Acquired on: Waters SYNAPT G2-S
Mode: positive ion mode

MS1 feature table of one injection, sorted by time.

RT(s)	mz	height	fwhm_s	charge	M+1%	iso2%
835	362.307	3.1e2	80	-	-	-
835	371.232	2.9e2	16	-	-	-
837	156.035	4.3e2	22	-	-	-
837	613.199	2.8e2	13	-	-	-
840	139.043	4.1e2	27	-	-	-
844	272.255	5.8e2	62	-	-	-
844	381.081	3.2e2	47	-	-	-
844	356.070	3.0e2	13	-	-	-
844	762.251	2.7e2	20	-	-	-
844	457.272	2.5e2	30	-	-	-
846	1054.331	7.4e2	20	-	-	-
846	196.875	4.9e2	18	-	-	-
846	409.187	3.6e2	43	-	-	-
850	187.139	2.9e2	45	-	-	-
850	89.052	2.9e2	24	-	-	-
850	202.211	2.4e2	25	-	-	-
850	564.369	2.4e2	22	-	-	-
853	611.198	8.4e2	24	-	-	-
853	321.131	4.2e2	113	-	-	-
853	269.183	4.2e2	15	-	-	-
853	948.321	2.5e2	30	-	-	-
853	497.244	2.4e2	22	-	-	-
855	836.261	4.6e2	20	-	-	-
855	910.303	4.2e2	20	-	-	-
855	688.226	3.5e2	16	-	-	-
855	320.296	2.7e2	21	-	-	-
857	365.159	3.9e2	82	-	-	-
857	346.314	3.7e2	37	-	-	-
857	212.232	3.3e2	41	-	-	-
857	259.278	2.6e2	32	-	-	-
859	121.033	7.0e2	19	-	-	-
859	429.096	4.8e2	31	-	-	-
861	538.174	2.5e2	20	-	-	-
864	893.736	4.6e2	19	-	-	-
864	843.711	3.5e2	27	-	-	-
864	239.147	3.4e2	26	-	-	-
864	382.257	2.9e2	62	-	-	-
864	923.772	2.7e2	13	-	-	-
866	922.768	2.8e2	28	-	-	-
866	460.487	2.4e2	11	-	-	-
870	1057.353	7.4e2	19	-	-	-
870	817.695	6.5e2	19	-	-	-
872	326.378	5.6e2	20	-	-	-
872	832.723	4.0e2	16	-	-	-
874	923.783	4.5e2	24	-	-	-
874	897.768	3.5e2	18	-	-	-
874	789.664	2.7e2	26	-	-	-
874	571.615	2.4e2	24	-	-	-
877	831.709	7.0e2	19	-	-	-
877	362.370	5.6e2	11	-	-	-
877	871.746	5.5e2	24	-	-	-
877	537.173	3.7e2	15	-	-	-
877	925.787	2.7e2	18	-	-	-
879	859.743	5.8e2	26	-	-	-
879	873.761	4.8e2	32	-	-	-
881	195.117	3.6e2	19	-	-	-
881	552.653	2.7e2	23	-	-	-
883	1059.336	3.5e2	20	-	-	-
885	899.784	3.8e2	20	-	-	-
887	985.321	3.5e2	42	-	-	-
